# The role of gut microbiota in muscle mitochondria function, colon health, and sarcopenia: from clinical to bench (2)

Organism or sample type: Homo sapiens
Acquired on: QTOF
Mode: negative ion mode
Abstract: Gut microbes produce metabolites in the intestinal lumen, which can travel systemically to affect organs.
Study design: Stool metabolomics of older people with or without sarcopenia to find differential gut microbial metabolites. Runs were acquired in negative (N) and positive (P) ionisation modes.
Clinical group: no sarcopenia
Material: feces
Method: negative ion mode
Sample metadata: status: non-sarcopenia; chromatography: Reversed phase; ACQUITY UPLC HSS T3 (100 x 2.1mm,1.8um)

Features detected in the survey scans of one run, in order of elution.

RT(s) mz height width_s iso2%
405 281.247 3.0e2 4 -
405 283.151 2.7e2 2 -
405 206.975 4.1e2 15 -
406 202.153 8.9e2 24 -
406 259.191 7.8e2 6 -
406 417.321 6.4e2 62 -
408 498.288 1.1e3 4 -
408 515.265 5.1e2 5 -
408 484.120 3.9e2 4 -
408 153.867 3.7e2 3 -
408 285.207 3.2e2 4 -
408 478.314 3.0e2 2 -
409 500.089 5.4e2 4 -
410 100.927 2.4e2 2 -
410 430.243 4.3e2 3 -
410 563.266 3.2e2 3 -
411 393.229 2.6e2 3 -
411 506.259 1.2e3 4 -
411 312.105 5.7e2 2 -
411 389.966 4.9e2 2 -
411 387.969 4.6e2 2 -
411 329.232 3.6e2 2 -
411 195.770 3.5e2 2 -
411 570.274 2.8e2 5 -
412 434.274 5.0e2 9 -
412 506.311 7.2e2 3 -
412 405.241 4.2e2 6 -
413 432.259 7.7e2 6 -
413 178.834 3.1e2 7 -
413 492.256 6.5e2 3 -
413 427.262 5.5e2 4 -
413 568.120 4.7e2 2 -
414 551.303 7.7e2 7 -
414 465.237 5.5e2 3 -
414 570.117 5.3e2 2 -
414 489.282 5.1e2 2 -
414 527.228 3.8e2 2 -
414 493.292 3.2e2 7 -
414 119.037 2.8e2 17 -
414 877.511 1.2e3 3 34
414 371.162 1.1e3 4 -
414 157.087 6.8e2 4 -
414 498.023 5.3e2 2 -
414 177.092 4.7e2 3 -
414 373.159 4.2e2 3 -
414 503.265 3.0e2 2 -
415 496.026 4.4e2 2 -
415 187.133 8.5e2 3 -
415 162.069 4.0e2 2 -
415 567.191 2.9e2 2 -
416 491.206 1.0e3 4 -
416 554.202 7.4e2 5 -
416 176.837 3.9e2 40 -
416 141.128 3.4e2 7 -
416 430.243 3.2e2 3 -
416 450.269 5.9e2 4 -
416 571.291 5.3e2 6 -
416 110.984 3.4e2 10 -
416 423.250 3.1e2 2 -
416 499.915 3.0e2 5 -
417 158.939 3.7e2 3 -
417 520.909 3.5e2 13 -
417 572.342 4.3e2 10 -
417 283.137 4.1e2 3 -
417 363.941 3.4e2 6 -
418 511.301 1.6e3 3 -
418 506.259 4.7e2 9 -
418 981.014 2.8e2 5 -
419 465.320 7.4e2 2 -
419 119.947 2.9e2 3 -
419 220.845 2.8e2 9 -
419 304.071 1.4e3 3 -
419 385.191 8.0e2 2 -
419 355.117 7.3e2 3 -
419 388.165 4.5e2 2 -
419 307.045 4.0e2 2 -
420 228.085 1.1e3 3 -
420 285.206 8.3e2 3 -
420 309.205 6.8e2 2 -
420 201.065 5.2e2 3 -
420 285.119 4.6e2 3 -
420 325.018 3.3e2 2 -
420 529.866 2.6e2 5 -
421 283.061 1.4e3 5 -
421 155.144 7.6e2 35 -
421 434.274 4.1e2 4 -
421 492.059 3.6e2 8 -
421 134.870 3.4e2 6 -
421 492.331 1.2e3 3 -
421 556.218 8.0e2 6 -
421 410.229 7.2e2 6 -
421 325.200 2.9e2 2 -
422 191.858 5.1e2 79 -
423 255.065 5.5e2 2 -
423 507.330 4.6e2 12 -
423 417.064 3.3e2 17 -
423 353.102 6.9e2 4 -
423 495.367 3.6e2 2 -
423 467.301 2.9e2 5 -
424 315.253 1.0e3 3 -
424 498.288 6.9e2 3 -
424 178.834 2.8e2 4 -
424 313.238 6.8e2 4 -
424 552.125 4.6e2 3 -
424 554.122 4.3e2 3 -
424 511.236 3.4e2 2 -
424 634.888 2.5e2 8 -
425 783.575 9.6e2 2 -
425 367.117 7.1e2 4 -
425 449.245 6.2e2 3 -
425 476.262 5.1e2 3 -
425 473.286 4.7e2 2 -
425 407.279 4.6e2 5 -
425 407.239 4.3e2 3 -
425 467.277 4.2e2 16 -
425 499.916 3.1e2 5 -
425 512.322 1.2e3 4 -
425 485.303 1.1e3 3 -
425 487.272 4.6e2 3 -
425 487.309 4.1e2 5 -
426 405.240 8.7e2 4 -
426 429.283 6.8e2 9 -
426 565.282 5.4e2 5 -
426 557.316 2.9e2 4 -
426 182.930 3.4e2 10 -
426 176.837 3.2e2 14 -
426 269.175 2.5e2 4 -
427 638.295 2.9e2 2 -
427 770.862 2.4e2 4 -
427 119.947 3.5e2 3 -
428 495.366 5.6e2 6 -
429 499.916 2.7e2 4 -
429 511.301 1.2e3 3 -
429 421.234 6.8e2 4 -
429 446.238 6.3e2 13 -
429 511.362 4.1e2 7 -
429 369.263 2.6e2 2 -
430 627.293 1.3e3 3 32
430 423.250 9.2e2 5 -
430 410.230 5.7e2 2 -
430 652.296 4.0e2 3 -
430 572.342 3.4e2 5 -
430 506.262 2.9e2 2 -
430 153.868 1.0e3 7 -
430 356.170 8.3e2 4 -
430 613.300 4.8e2 2 -
430 447.295 4.3e2 3 -
430 173.013 3.2e2 4 -
431 329.151 2.9e2 2 -
431 487.339 5.2e2 3 -
431 141.867 3.9e2 12 -
432 393.276 3.0e2 9 -
432 119.037 2.6e2 5 -
433 511.362 4.9e2 2 -
433 189.861 4.4e2 97 -
433 327.217 2.8e2 5 -
433 417.063 2.6e2 4 -
433 550.109 4.4e2 3 -
433 223.840 3.2e2 3 -
433 509.309 3.0e2 3 -
433 556.217 2.5e2 3 -
434 257.175 4.8e2 7 -
434 429.285 3.5e2 4 -
434 353.102 7.7e2 3 -
434 425.246 5.9e2 5 -
434 474.245 4.6e2 6 -
435 407.279 6.6e2 3 -
435 329.233 5.1e2 3 -
435 433.263 4.1e2 2 -
436 110.984 4.5e2 25 -
436 209.903 4.3e2 3 -
436 182.930 3.7e2 14 -
436 559.329 3.1e2 2 -
437 427.215 1.2e3 4 -
437 425.126 5.1e2 5 -
437 173.013 5.1e2 9 -
437 490.265 4.8e2 13 -
437 297.167 3.6e2 6 -
437 269.248 3.5e2 20 -
437 634.887 3.2e2 10 -
437 770.861 2.7e2 9 -
437 197.155 3.0e2 3 -
437 768.860 2.8e2 3 -
438 300.142 3.3e2 2 -
438 449.289 4.2e2 3 -
438 337.107 2.7e2 4 -
439 452.264 3.0e2 2 -
440 138.019 3.1e2 6 -
440 240.924 3.1e2 8 -
441 321.206 1.2e3 3 -
441 495.330 2.5e2 3 -
442 313.237 6.5e2 3 -
442 387.253 5.3e2 3 -
442 213.149 1.6e3 57 -
443 467.277 3.3e2 11 -
443 445.279 1.3e3 4 -
444 199.902 3.9e2 18 -
444 482.287 5.5e2 2 -
444 399.219 3.7e2 3 -
444 270.974 3.5e2 29 -
444 193.816 3.3e2 7 -
444 483.289 2.9e2 3 -
444 260.946 2.7e2 7 -
445 305.196 8.4e2 3 -
445 465.318 5.2e2 4 -
445 211.000 4.7e2 116 -
445 447.308 3.7e2 4 -
445 281.152 3.2e2 2 -
445 559.329 4.0e2 6 -
445 499.916 3.9e2 11 -
445 214.152 2.7e2 5 -
446 119.947 3.7e2 18 -
447 534.249 6.1e2 6 -
447 551.302 4.4e2 6 -
448 367.117 1.2e3 5 -
448 256.631 3.6e2 5 -
448 454.279 3.9e2 2 -
448 241.181 3.8e2 18 -
448 412.103 3.3e2 5 -
449 364.938 3.4e2 31 -
449 451.302 4.6e2 3 -
449 281.248 4.0e2 30 -
449 287.222 3.4e2 3 -
449 634.888 3.1e2 6 -
450 462.320 3.9e2 2 -
450 425.246 1.3e3 3 -
450 353.102 1.0e3 4 -
450 395.189 6.0e2 6 -
450 173.013 2.9e2 2 -
451 448.253 9.1e2 4 -
452 313.238 6.6e2 2 -
452 781.559 5.7e2 2 -
452 556.346 4.0e2 9 -
452 421.233 3.8e2 4 -
452 473.286 8.5e2 4 -
452 529.200 2.7e2 3 -
453 454.279 1.6e3 3 -
453 476.262 1.6e3 4 -
453 552.125 1.3e3 3 108
453 511.234 5.9e2 3 -
453 539.244 5.2e2 3 -
453 516.149 5.2e2 3 -
453 171.103 3.4e2 13 -
453 449.245 9.4e2 3 -
453 573.193 8.1e2 4 -
453 805.556 7.0e2 3 -
453 556.119 4.9e2 3 -
453 555.221 4.2e2 3 -
453 518.146 3.9e2 2 -
453 487.272 3.5e2 3 -
453 137.892 3.1e2 2 -
453 768.861 3.1e2 4 -
453 770.861 2.9e2 3 -
454 552.248 3.8e2 2 -
454 549.274 3.1e2 3 -
454 197.962 3.4e2 21 -
455 846.492 5.2e2 3 -
455 374.243 1.5e3 3 -
455 436.336 1.3e3 3 -
455 434.265 9.0e2 3 -
455 488.240 8.3e2 4 -
455 305.196 6.2e2 3 -
456 239.128 1.4e3 3 -
456 195.139 6.0e2 2 -
456 337.143 5.9e2 2 -
456 499.329 4.4e2 2 -
456 194.928 4.1e2 3 -
456 315.127 3.0e2 3 -
457 311.222 3.2e2 3 -
457 955.968 4.9e2 447 -
457 557.220 2.6e2 6 -
458 413.162 5.2e2 3 -
458 425.162 5.0e2 5 -
458 556.347 4.9e2 5 -
458 445.235 3.0e2 3 -
458 132.900 4.6e2 16 -
458 569.209 3.4e2 8 -
459 943.488 1.0e3 4 -
459 896.493 9.3e2 3 -
459 550.110 5.7e2 3 -
459 509.195 4.3e2 7 -
459 551.302 3.5e2 4 -
459 591.189 3.0e2 2 -
459 556.218 1.3e3 7 -
459 965.469 1.3e3 4 -
459 430.243 1.1e3 3 -
459 218.876 1.0e3 97 -
459 135.895 9.7e2 15 -
459 572.182 7.9e2 7 -
459 571.172 7.9e2 5 -
459 552.107 6.3e2 3 -
459 145.865 5.3e2 113 -
459 447.228 4.1e2 3 -
459 403.224 3.8e2 2 -
459 279.767 3.7e2 8 -
459 529.197 3.6e2 4 -
459 981.437 3.5e2 2 -
459 137.892 3.2e2 5 -
460 172.883 6.6e2 86 -
460 485.255 5.4e2 3 -
460 176.837 4.0e2 9 -
460 277.770 3.5e2 14 -
460 141.867 2.6e2 3 -
460 634.888 2.2e2 2 -
460 243.790 5.1e2 72 -
461 170.887 7.9e2 112 -
461 241.793 7.7e2 33 -
461 578.199 2.9e2 5 -
462 270.974 3.2e2 12 -
462 511.326 3.1e2 6 -
462 476.284 3.2e2 2 -
462 193.816 2.9e2 5 -
463 321.201 5.1e2 2 -
463 445.235 3.9e2 3 -
463 364.938 3.4e2 6 -
464 449.173 1.5e3 3 -
464 451.170 6.4e2 2 -
464 351.211 3.6e2 3 -
464 138.019 3.1e2 3 -
465 437.341 1.2e3 3 -
465 349.214 1.2e3 3 -
465 472.310 4.9e2 3 -
465 500.335 4.0e2 3 -
465 194.927 4.0e2 17 -
465 430.243 8.1e2 3 -
465 499.330 7.5e2 3 -
465 169.159 6.7e2 44 -
466 277.769 3.2e2 3 -
466 551.303 3.2e2 6 -
466 461.230 3.9e2 2 -
466 194.956 2.8e2 4 -
467 449.325 3.7e2 2 -
467 650.865 2.9e2 6 -
467 494.361 6.2e2 3 -
467 556.348 5.4e2 13 -
467 471.293 3.2e2 5 -
467 493.356 1.0e3 4 -
467 483.288 7.7e2 3 -
467 510.305 4.3e2 3 -
467 215.165 4.2e2 5 -
467 423.230 3.7e2 2 -
467 485.284 2.8e2 3 -
468 281.248 5.3e2 39 -
468 492.279 5.0e2 4 -
468 241.217 3.5e2 3 -
468 240.924 2.6e2 9 -
469 279.767 2.9e2 4 -
470 351.211 5.9e2 2 -
471 201.113 4.1e2 2 -
471 173.013 4.0e2 15 -
471 230.184 5.8e2 24 -
471 513.252 4.4e2 4 -
472 222.952 1.1e3 36 -
472 389.268 1.0e3 4 -
472 377.209 5.9e2 7 -
472 497.292 5.3e2 12 -
473 391.262 7.5e2 3 -
473 201.025 7.4e2 36 -
473 415.305 7.2e2 4 -
473 361.201 6.5e2 3 -
473 182.929 4.0e2 3 -
473 234.974 3.8e2 4 -
473 445.235 2.8e2 2 -
473 418.279 5.4e2 3 -
473 770.862 3.8e2 11 -
473 260.945 3.5e2 5 -
474 98.956 3.7e2 11 -
474 141.017 1.1e3 42 -
474 194.956 3.0e2 5 -
475 198.907 4.6e2 117 -
475 160.935 3.5e2 13 -
475 227.165 1.4e3 38 -
475 119.947 3.2e2 7 -
476 345.210 6.2e2 6 -
476 101.002 3.4e2 7 -
476 101.924 2.5e2 5 -
476 447.250 9.2e2 8 -
476 471.295 8.3e2 8 -
476 199.902 4.8e2 36 -
477 461.230 8.8e2 5 -
477 408.251 6.1e2 3 -
477 189.861 3.6e2 3 -
477 425.249 3.0e2 3 -
477 143.991 3.5e2 12 -
478 375.216 4.4e2 3 -
478 515.303 3.3e2 9 -
478 387.253 3.3e2 2 -
478 265.123 1.1e3 3 -
478 427.208 6.4e2 5 -
478 485.274 4.6e2 6 -
479 485.325 1.2e3 3 -
479 311.222 8.3e2 5 -
479 519.367 8.0e2 2 -
479 159.939 3.7e2 15 -
479 117.020 3.6e2 8 -
479 520.264 3.0e2 3 -
479 241.217 1.4e3 4 -
479 538.187 1.3e3 4 -
479 523.238 9.8e2 6 -
479 495.325 8.2e2 3 -
